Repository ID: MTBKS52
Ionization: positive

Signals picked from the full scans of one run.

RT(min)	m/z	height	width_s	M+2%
11.49	165.994	2.0e1	4	-
11.49	303.895	1.4e1	4	-
11.49	100.957	9.0e0	4	-
11.49	102.501	6.1e0	3	-
11.49	563.124	6.1e0	4	-
11.50	143.956	2.9e1	4	-
11.50	101.006	7.1e0	10	-
11.51	169.976	1.9e1	4	-
11.52	113.965	8.8e1	28	-
11.52	108.962	1.0e1	8	-
11.53	140.996	3.1e1	5	-
11.53	111.977	1.3e1	4	-
11.53	110.522	1.2e1	6	-
11.54	561.274	4.9e1	5	-
11.54	130.967	4.2e1	5	-
11.55	159.966	1.3e1	5	-
11.55	102.088	5.1e0	3	-
11.56	101.510	1.0e1	4	-
11.57	128.955	5.7e1	12	-
11.57	596.309	4.4e1	3	-
11.57	156.991	1.5e1	4	-
11.57	632.199	6.2e1	9	-
11.57	637.189	4.9e1	6	-
11.58	571.234	1.3e1	3	-
11.59	111.520	5.0e1	15	-
11.59	261.228	4.4e1	5	-
11.59	165.991	2.8e1	3	-
11.59	243.887	2.2e1	3	-
11.59	366.358	1.5e1	4	-
11.59	309.018	8.1e0	4	-
11.60	160.957	5.1e0	6	-
11.61	101.073	1.0e1	5	-
11.61	201.005	8.1e0	5	-
11.62	159.975	1.5e1	5	-
11.63	115.968	3.9e1	5	-
11.64	130.971	4.3e1	9	-
11.64	111.980	1.9e1	5	-
11.65	140.995	4.2e1	3	-
11.66	114.073	5.5e0	3	-
11.67	143.965	4.6e1	12	-
11.68	139.994	6.7e1	7	-
11.68	159.971	1.6e1	4	-
11.68	124.962	1.3e1	5	-
11.68	186.146	4.1e0	6	-
11.69	113.968	8.4e1	8	-
11.70	125.964	1.6e1	7	-
11.71	635.143	7.1e0	2	-
11.71	101.959	5.2e0	5	-
11.71	167.987	5.1e0	4	-
11.72	138.970	9.6e0	4	-
11.72	111.663	4.1e0	5	-
11.74	487.245	8.9e1	6	39
11.74	184.989	6.9e1	5	-
11.74	101.070	1.5e1	3	-
11.74	151.969	1.0e1	4	-
11.74	469.235	4.5e1	4	-
11.75	124.954	8.1e0	4	-
11.76	561.184	3.2e1	4	-
11.77	113.017	2.2e1	9	-
11.78	507.274	6.0e1	5	-
11.78	562.195	1.3e1	5	-
11.78	256.907	1.1e1	5	-
11.78	150.001	6.1e0	6	-
11.79	563.177	2.4e1	9	-
11.79	101.064	9.1e0	3	-
11.79	530.241	1.4e1	5	-
11.80	560.176	2.7e1	3	-
11.80	275.891	4.1e0	4	-
11.81	117.964	1.2e1	5	-
11.81	101.003	5.1e0	5	-
11.82	186.967	5.9e1	3	-
11.82	241.888	4.8e1	6	-
11.82	111.520	4.6e1	16	-
11.82	114.966	1.2e1	8	-
11.83	163.985	1.2e1	3	-
11.83	172.980	1.2e1	6	-
11.83	213.888	8.0e0	5	-
11.85	304.917	9.1e0	2	-
11.85	127.972	7.1e0	3	-
11.85	137.968	2.7e1	10	-
11.87	110.965	5.1e0	4	-
11.88	139.988	8.6e1	5	-
11.88	115.967	4.5e1	15	-
11.88	496.336	3.9e1	5	-
11.88	142.984	2.1e1	2	-
11.88	125.971	1.5e1	4	-
11.89	110.018	6.6e1	38	-
11.89	165.991	3.5e1	6	-
11.90	128.950	4.1e1	4	-
11.90	100.007	1.2e1	4	-
11.90	131.945	5.2e0	5	-
11.92	137.963	1.2e1	5	-
11.92	109.018	5.1e0	4	-
11.93	113.964	8.0e1	10	-
11.93	366.392	7.1e0	4	-
11.94	522.271	4.5e1	6	-
11.94	140.957	2.3e1	6	-
11.94	125.966	1.5e1	3	-
11.94	520.336	5.1e0	6	-
11.95	117.928	4.1e0	4	-
11.96	140.997	4.3e1	7	-
11.96	138.976	2.2e1	4	-
11.97	165.990	3.9e1	6	-
11.98	145.952	2.8e1	6	-
11.98	164.000	1.5e1	3	-
11.98	146.972	9.1e0	8	-
11.98	127.968	8.7e0	5	-
11.98	102.089	6.1e0	4	-
11.98	102.511	5.6e0	6	-
11.99	597.305	4.7e1	7	-
12.00	130.972	4.2e1	5	-
12.00	651.170	8.2e0	5	-
12.01	619.283	3.0e1	6	-
12.01	172.961	9.9e0	6	-
12.01	112.098	4.1e0	5	-
12.01	523.286	1.5e1	4	-
12.02	186.969	7.7e1	7	-
12.02	128.956	4.9e1	8	-
12.02	111.522	4.8e1	4	-
12.02	775.429	1.2e1	5	-
12.02	101.969	6.1e0	6	-
12.03	489.336	8.7e1	4	-
12.03	108.963	1.3e1	3	-
12.04	441.367	5.8e1	6	-
12.04	140.961	3.0e1	7	-
12.04	424.342	2.6e1	4	-
12.04	126.966	1.4e1	5	-
12.05	352.306	4.5e1	6	-
12.05	108.016	7.8e0	4	-
12.07	336.290	5.4e1	4	-
12.07	112.518	3.1e1	19	-
12.07	179.000	1.5e1	5	-
12.07	147.957	1.0e1	5	-
12.07	109.963	4.3e0	3	-
12.07	101.069	1.5e1	5	-
12.07	169.986	1.2e1	3	-
12.07	110.962	6.9e0	3	-
12.07	100.964	6.1e0	5	-
12.08	371.272	3.9e1	2	-
12.08	195.996	1.7e1	2	-
12.09	113.964	6.8e1	7	-
12.09	154.961	2.4e1	5	-
12.10	113.016	3.7e1	15	-
12.11	130.969	3.8e1	6	-
12.11	186.997	2.3e1	5	-
12.12	182.975	8.2e1	11	-
12.12	415.292	6.2e1	3	-
12.12	111.520	4.7e1	6	-
12.12	164.001	1.0e1	6	-
12.12	110.018	6.4e1	20	-
12.12	242.881	9.9e0	8	-
12.14	327.258	4.5e1	5	-
12.14	126.958	1.1e1	7	-
12.15	115.969	3.8e1	7	-
12.15	100.008	1.6e1	6	-
12.15	178.985	1.5e1	4	-
12.16	243.891	3.0e1	6	-
12.16	101.504	1.3e1	8	-
12.16	149.951	1.1e1	5	-
12.16	420.771	6.1e0	6	-
12.18	335.258	6.5e1	2	-
12.18	113.016	3.2e1	3	-
12.18	283.223	1.5e1	5	-
12.18	110.518	8.9e0	3	-
12.19	182.970	7.4e1	7	-
12.19	371.276	5.0e1	5	-
12.19	394.366	6.6e0	5	-
12.20	128.958	5.0e1	8	-
12.20	156.981	1.6e1	6	-
12.20	114.962	8.1e0	4	-
12.20	395.219	4.1e0	4	-
12.21	518.319	1.9e1	6	-
12.21	101.069	1.4e1	8	-
12.21	127.977	4.6e0	2	-
12.22	102.090	7.1e0	5	-
12.23	100.508	6.5e1	84	-
12.23	433.225	2.6e1	5	-
12.23	449.294	2.4e1	5	-
12.23	775.434	9.3e0	4	-
12.23	112.959	2.1e1	4	-
12.24	186.968	6.5e1	9	-
12.24	115.966	3.5e1	8	-
12.24	145.949	2.3e1	3	-
12.24	261.221	1.2e1	3	-
12.24	524.490	6.4e0	2	-
12.25	111.976	2.1e1	6	-
12.26	108.022	1.1e1	5	-
12.27	114.971	1.2e1	3	-
12.28	503.358	5.1e0	8	-
12.28	165.989	4.0e1	13	-
12.28	113.020	3.2e1	4	-
12.28	366.381	9.1e0	4	-
12.29	158.964	8.6e1	7	-
12.29	110.017	7.3e1	14	-
12.29	108.962	1.7e1	7	-
12.29	277.249	2.3e0	4	-
12.30	112.964	1.9e1	9	-
12.30	102.087	4.1e0	7	-
12.31	358.810	4.1e0	3	-
12.32	100.013	2.7e1	12	-
12.32	125.970	2.6e1	7	-
12.33	100.507	5.3e1	3	-
12.33	185.983	7.1e0	7	-
12.34	184.991	7.4e1	6	-
12.34	144.989	1.6e1	4	-
12.34	171.998	1.5e1	5	-
12.34	100.962	9.1e0	3	-
12.34	371.282	2.4e1	5	-
12.34	110.517	1.3e1	3	-
12.34	250.861	8.3e0	4	-
12.36	158.967	9.5e1	8	-
12.36	113.015	2.8e1	8	-
12.36	101.073	1.7e1	7	-
12.36	124.960	1.5e1	4	-
12.36	101.501	1.2e1	4	-
12.38	182.965	7.4e1	4	-
12.38	153.984	1.6e1	4	-
12.38	114.070	7.1e0	6	-
12.39	223.987	3.7e1	3	-
12.40	158.965	9.3e1	11	-
12.40	241.889	4.9e1	13	-
12.40	140.950	2.9e1	4	-
12.40	169.972	1.1e1	4	-
12.40	171.996	1.0e1	2	-
12.41	145.957	3.4e1	7	-
12.41	112.520	3.3e1	10	-
12.41	138.977	1.5e1	6	-
12.42	241.885	4.8e1	3	-
12.42	243.883	2.7e1	5	-
12.42	108.519	8.1e0	7	-
12.42	112.192	3.0e0	3	-
12.43	143.966	5.4e1	3	-
12.43	150.003	1.7e1	8	-
12.43	101.003	1.1e1	4	-
12.44	186.973	6.1e1	4	-
12.45	102.090	6.1e0	3	-
12.45	313.238	4.1e0	5	-
12.45	100.009	1.6e1	7	-
12.47	128.957	4.3e1	6	-
12.48	178.989	1.9e1	4	-
12.48	101.006	1.5e1	4	-
12.48	169.977	1.3e1	7	-
12.48	100.964	7.1e0	4	-
12.50	182.972	9.3e1	7	-
12.50	101.073	1.9e1	6	-
12.50	186.967	5.6e1	5	-
12.50	130.968	3.2e1	4	-
12.51	137.968	2.7e1	6	-
12.51	149.942	9.1e0	4	-
12.52	140.950	2.6e1	6	-
12.52	113.518	7.1e0	4	-
12.53	108.962	1.9e1	6	-
12.53	151.983	1.7e1	6	-
12.53	129.958	4.1e0	4	-
12.54	165.989	4.5e1	4	-
12.54	167.991	1.2e1	5	-
12.54	102.508	1.1e1	4	-
12.54	829.288	5.1e0	5	-
12.55	341.338	7.7e0	4	-
12.56	140.996	5.1e1	6	-
12.56	108.028	8.8e0	4	-
12.56	112.109	5.1e0	4	-
12.56	154.976	6.8e1	3	-
12.56	112.517	3.4e1	5	-
12.56	196.003	2.2e1	5	-
12.56	150.987	5.1e0	7	-
12.56	413.236	3.0e0	5	-
12.57	149.025	3.4e1	6	-
12.58	125.965	2.5e1	5	-
12.58	153.973	1.8e1	4	-
12.58	156.991	1.7e1	6	-
12.58	188.973	8.1e0	3	-
12.59	184.991	7.9e1	12	-
12.59	111.980	1.6e1	4	-
12.60	115.961	3.8e1	9	-
12.60	149.029	3.6e1	4	-
12.60	145.963	2.7e1	7	-
12.61	101.068	2.1e1	7	-
12.61	241.889	4.8e1	7	-
12.61	128.951	3.8e1	3	-
12.61	137.970	2.3e1	5	-
12.61	117.962	1.5e1	4	-
12.61	295.887	8.6e0	4	-
12.62	110.019	6.7e1	30	-
12.63	184.988	7.8e1	3	-
12.63	474.349	1.1e1	4	-
12.64	126.970	2.2e1	9	-
12.64	245.868	1.0e1	6	-
12.65	139.988	9.4e1	8	-
12.65	158.967	7.3e1	8	-
12.67	108.962	1.8e1	8	-
12.67	108.024	1.3e1	5	-
12.67	101.964	5.1e0	7	-
12.67	241.883	4.1e1	4	-
12.67	196.001	2.5e1	5	-
12.67	131.928	7.1e0	3	-
12.67	561.356	6.1e0	3	-
12.68	155.988	1.6e1	4	-
12.68	114.013	8.6e0	4	-
12.69	128.956	3.9e1	3	-
12.70	112.517	2.6e1	3	-
12.70	138.982	2.0e1	4	-
12.71	113.016	3.1e1	6	-
12.71	179.002	1.4e1	3	-
12.72	430.324	1.4e1	5	-
12.72	103.962	6.1e0	6	-
12.72	113.519	5.1e0	6	-
12.72	115.969	4.3e1	9	-
12.72	193.010	9.0e0	3	-
12.72	110.522	8.6e0	3	-
12.73	143.962	5.9e1	5	-
12.73	100.954	8.1e0	3	-
12.73	433.248	7.1e0	4	-
12.74	429.319	6.2e1	11	-
12.74	124.961	1.8e1	10	-
12.74	239.893	7.1e0	3	-
12.74	287.877	6.0e0	5	-
12.75	165.988	4.7e1	8	-
12.76	101.504	1.2e1	8	-
12.77	169.983	1.4e1	5	-
12.77	153.960	1.4e1	5	-
12.78	143.966	5.7e1	4	-
12.78	335.255	3.7e1	5	-
12.78	112.520	3.3e1	4	-
12.78	125.967	2.9e1	9	-
12.78	101.069	1.8e1	4	-
12.78	102.091	3.0e0	4	-
12.78	128.951	3.3e1	5	-
12.78	101.953	4.1e0	6	-
12.79	112.948	7.1e0	3	-
12.80	156.975	1.5e1	5	-
12.80	108.022	1.3e1	5	-
12.80	102.514	5.1e0	4	-
12.81	182.971	9.1e1	5	-
12.81	156.995	2.1e1	4	-
12.82	108.020	1.8e1	8	-
12.82	150.982	3.0e0	6	-
12.83	110.020	6.4e1	4	-
12.83	327.268	5.1e0	3	-
12.84	126.970	2.5e1	4	-
12.84	473.342	2.3e1	4	-
12.85	115.963	3.9e1	9	-
12.86	335.254	2.5e1	4	-
12.86	159.964	1.4e1	5	-
12.86	102.082	4.1e0	4	-
12.87	113.965	7.3e1	52	-
12.87	111.974	2.0e1	4	-
12.87	100.010	1.6e1	5	-
12.88	154.976	8.8e1	12	-
12.88	158.966	7.0e1	21	-
12.88	186.971	6.3e1	5	-
12.88	113.016	3.8e1	22	-
12.88	282.899	1.4e1	4	-
12.88	166.979	1.3e1	9	-
12.88	414.816	5.1e0	4	-
12.89	385.288	4.2e1	7	-
12.89	108.959	1.1e1	5	-
12.89	101.966	6.1e0	5	-
12.90	112.516	3.9e1	14	-
12.91	130.977	1.6e1	6	-
12.91	103.959	8.1e0	6	-
12.92	165.988	5.3e1	8	-
12.93	155.972	1.3e1	4	-
12.93	102.042	5.2e0	3	-
12.94	114.076	4.1e0	4	-
12.94	110.018	6.0e1	29	-
12.94	195.998	2.7e1	11	-
12.94	130.969	2.4e1	5	-
12.94	258.898	1.9e1	3	-
12.95	108.020	1.6e1	4	-
12.96	108.027	7.8e0	5	-
12.97	112.520	3.4e1	11	-
12.97	124.962	1.7e1	7	-
12.99	385.293	4.3e1	10	-
13.00	243.889	3.9e1	5	-
13.00	115.968	3.8e1	4	-
13.00	293.874	4.1e0	5	-
13.01	143.963	6.7e1	11	-
13.01	114.080	7.1e0	5	-
13.02	111.521	6.5e1	66	-
13.02	125.957	1.6e1	5	-
13.03	137.965	3.3e1	12	-
13.03	890.573	8.1e0	4	-
13.03	683.419	5.1e0	3	-
13.04	101.007	1.3e1	5	-
13.04	127.974	4.8e0	5	-
13.04	591.577	4.1e0	8	-
13.05	295.892	9.1e0	3	-
13.05	532.397	7.4e0	4	-
13.05	343.848	4.1e0	6	-
13.05	142.984	2.6e1	7	-
13.05	109.964	6.8e0	7	-
13.05	590.423	6.1e0	3	-
13.06	102.029	8.1e0	5	-
13.07	112.962	1.3e1	7	-
13.07	254.918	9.1e0	4	-
13.07	122.963	4.1e0	4	-
13.08	172.990	8.1e0	4	-
13.08	215.876	4.5e0	3	-
13.09	570.443	1.3e1	3	-
